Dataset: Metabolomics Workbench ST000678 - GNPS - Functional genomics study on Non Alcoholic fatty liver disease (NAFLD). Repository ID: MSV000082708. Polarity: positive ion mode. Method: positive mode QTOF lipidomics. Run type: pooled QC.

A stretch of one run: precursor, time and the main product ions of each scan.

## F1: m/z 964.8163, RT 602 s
s (above 50% of base peak): 964.830
w (below 15%): 88.113	573.485	947.775	961.760	575.516	651.539	876.696	665.510	929.841	575.496	102.130	577.519	800.701	573.514	647.606	947.666	647.561	904.673	667.524	599.481

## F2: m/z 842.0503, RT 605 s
s (above 50% of base peak): 549.485	575.502	603.534	521.453	573.492	547.471	577.517
m (15-50%): 236.236	785.712	820.746	599.515	585.580
w (below 15%): 339.289	523.475	823.710	803.741	587.477	559.469	824.721

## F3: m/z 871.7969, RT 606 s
s (above 50% of base peak): 602.521	548.475	574.490	601.519	572.475	854.731
m (15-50%): 547.472	600.507	604.538	573.487	571.471	576.506	550.490	599.502	603.534	549.487	575.502
w (below 15%): 628.538	836.718	339.289	311.258	626.522

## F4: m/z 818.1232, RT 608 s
s (above 50% of base peak): 549.493
m (15-50%): 547.475	575.508	519.436	495.442	573.496
w (below 15%): 521.458	549.457	551.503	545.450	265.247	311.262	535.458	801.656	313.277	551.530	545.466	545.491	535.490	521.421	184.073	263.234

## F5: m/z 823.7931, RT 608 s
s (above 50% of base peak): 551.495	552.499	550.487	523.463	524.467
m (15-50%): 578.515	549.481	577.510	522.460	548.473	579.526	576.508	580.531	606.543	605.539
w (below 15%): 521.457	806.722	525.476	526.482	604.539	547.475	821.121

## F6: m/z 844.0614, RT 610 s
s (above 50% of base peak): 575.502
m (15-50%): 573.488	545.456	827.712	521.455
w (below 15%): 577.519	547.473	549.493	601.515	339.282	571.472	603.529	233.188	603.552	237.220	551.501	519.441	574.493

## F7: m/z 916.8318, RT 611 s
s (above 50% of base peak): 916.823
m (15-50%): 603.534	88.113
w (below 15%): 899.765	605.545	617.509	577.519	616.502	604.536	631.564	913.895	881.763	615.497	629.557

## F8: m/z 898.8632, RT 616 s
s (above 50% of base peak): 601.516	575.501	599.501	881.758	627.533	603.532
m (15-50%): 573.487	339.289	863.748	547.472	629.548	289.253
w (below 15%): 311.258	549.488	263.237	271.242	261.222	655.566	625.519	895.913	337.274	265.253

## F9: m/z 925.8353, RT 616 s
s (above 50% of base peak): 908.776	626.521	579.524
m (15-50%): 625.515	628.535	578.522	580.527	602.520	654.552	576.507	627.532	601.515	575.503	604.533	652.525	600.506	653.549
w (below 15%): 577.513	651.526	603.533	890.768	574.489

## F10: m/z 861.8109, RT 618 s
s (above 50% of base peak): 562.490	590.521	576.506	561.486	564.505
m (15-50%): 604.537	589.517	575.503	563.501	602.521	592.537	844.746	588.505	603.534
w (below 15%): 601.517	550.489	578.519	591.532	574.490	587.500	616.535	536.475

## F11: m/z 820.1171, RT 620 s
s (above 50% of base peak): 521.442	575.491	551.505	549.505	549.479
m (15-50%): 547.465	577.529	551.487
w (below 15%): 575.527	547.483

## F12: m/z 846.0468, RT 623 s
s (above 50% of base peak): 563.504	577.511	547.465	575.510
m (15-50%): 575.485	603.545	574.508	827.752	576.499	591.526	573.497	523.469	573.472
w (below 15%): 603.513	575.468	593.531	828.816	591.546	576.517	574.469	549.487	109.103

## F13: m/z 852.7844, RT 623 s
s (above 50% of base peak): 852.782
m (15-50%): 552.495
w (below 15%): 579.521	578.513	580.527	551.487	553.499	581.531	577.511	550.486	606.540	607.545	576.501	605.532	554.517	850.049	835.754	549.481	555.504	609.556	817.661	835.782

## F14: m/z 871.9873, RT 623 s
s (above 50% of base peak): 603.533	573.489
m (15-50%): 549.494	601.523
w (below 15%): 855.757	575.509	599.489	853.715	547.465	602.519	575.490	601.497	271.236	627.530	339.297	313.270	548.466	604.532	602.541	577.515	855.799	233.189

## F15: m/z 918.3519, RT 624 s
s (above 50% of base peak): 613.889	918.349
m (15-50%): 614.896	612.884

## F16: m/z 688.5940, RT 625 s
s (above 50% of base peak): 369.352
m (15-50%): 688.596
w (below 15%): 203.180	671.563	273.253	175.155	135.116	149.136	671.608	147.118

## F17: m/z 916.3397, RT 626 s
s (above 50% of base peak): 916.341
m (15-50%): 611.880	612.887	613.890
w (below 15%): 610.869	614.898	633.636	632.628

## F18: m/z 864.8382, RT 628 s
s (above 50% of base peak): 565.509	564.505
m (15-50%): 605.541	579.525	563.503	591.526	578.522	604.537	590.522	577.513	593.540	592.537
w (below 15%): 576.505	847.765	603.534	589.516	575.501	567.522	550.490	566.517	551.490	862.031

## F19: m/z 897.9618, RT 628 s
s (above 50% of base peak): 575.501	627.541	599.504
m (15-50%): 573.483	879.760	629.530	601.518	629.578	603.532	552.502	601.540	576.506	574.487	881.743	881.779	615.522	575.470
w (below 15%): 551.512	627.507	577.529	631.564	628.527

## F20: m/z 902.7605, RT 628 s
s (above 50% of base peak): 603.525	602.521	605.539	604.535	578.520	885.780	579.524
m (15-50%): 577.513	601.517	629.542	631.557	628.536	576.505	630.553
w (below 15%): 867.771	340.292	339.289	575.501	550.490	551.493	899.921	341.295

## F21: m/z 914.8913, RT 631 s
s (above 50% of base peak): 615.534	603.534
m (15-50%): 589.519	897.792	629.551
w (below 15%): 617.551	591.535	601.520	563.502	627.533	879.778	643.567	339.289	577.519	655.566	641.546	911.885	265.253	575.502	587.500	632.626	896.881

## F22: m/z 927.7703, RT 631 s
s (above 50% of base peak): 604.536	603.532	628.536	910.793	627.533
m (15-50%): 340.293	339.289	289.252	892.784
w (below 15%): 630.554	271.242	602.523	290.256	272.245	656.570	576.506	205.195	629.553	601.518	924.858	265.252	575.502

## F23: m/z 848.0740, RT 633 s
s (above 50% of base peak): 549.489	603.530	577.505	577.541
m (15-50%): 576.514	548.475	575.496	575.523	551.496	550.474
w (below 15%): 551.518	547.479	565.498	237.217	578.520

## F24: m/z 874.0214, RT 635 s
s (above 50% of base peak): 603.542	575.501	604.529	574.495
m (15-50%): 591.523	603.516	857.796	786.587	604.567	575.526	550.495	573.483	576.504	591.546	856.742	576.531
w (below 15%): 601.499	601.547	577.500	576.484	577.557	551.525

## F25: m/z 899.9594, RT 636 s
s (above 50% of base peak): 603.539	601.518	577.520
m (15-50%): 576.503	575.508	629.536	599.502	881.740	600.516	627.517	628.545	883.773
w (below 15%): 601.552	630.573	339.287	592.554	600.496	865.788	604.527	340.297	551.505	576.479

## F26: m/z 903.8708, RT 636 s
s (above 50% of base peak): 604.536	603.532
m (15-50%): 886.793	578.522
w (below 15%): 630.554	605.559	605.955	577.519	606.524	606.339	265.252	339.289	900.936	632.570	606.150	629.551	576.507	340.293	266.256	602.611	868.786	575.504

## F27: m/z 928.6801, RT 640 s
s (above 50% of base peak): 629.549	603.534	911.805
m (15-50%): 631.567	577.519	601.520	655.566	893.797	339.290
w (below 15%): 291.269	925.868	265.253	631.198	657.584	627.540	605.537	575.505	273.259	631.000	317.285	630.603	365.306

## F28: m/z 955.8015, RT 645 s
s (above 50% of base peak): 938.825	656.568	604.538	655.565	632.569	603.534
m (15-50%): 631.566	630.554	578.522	920.816	628.538	629.551	577.520	682.586
w (below 15%): 339.289	627.535	317.284	340.293	952.802	658.588	681.581	318.288

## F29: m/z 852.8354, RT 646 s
s (above 50% of base peak): 579.534	551.503
w (below 15%): 607.566	565.518	523.471

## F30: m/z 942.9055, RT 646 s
s (above 50% of base peak): 643.567
m (15-50%): 591.535	925.823	617.551	655.567	629.552	603.535	615.534	631.566
w (below 15%): 605.551	641.550	669.583	619.566	907.812	657.582	577.521	645.579	589.517	317.284	339.290	563.502	939.840
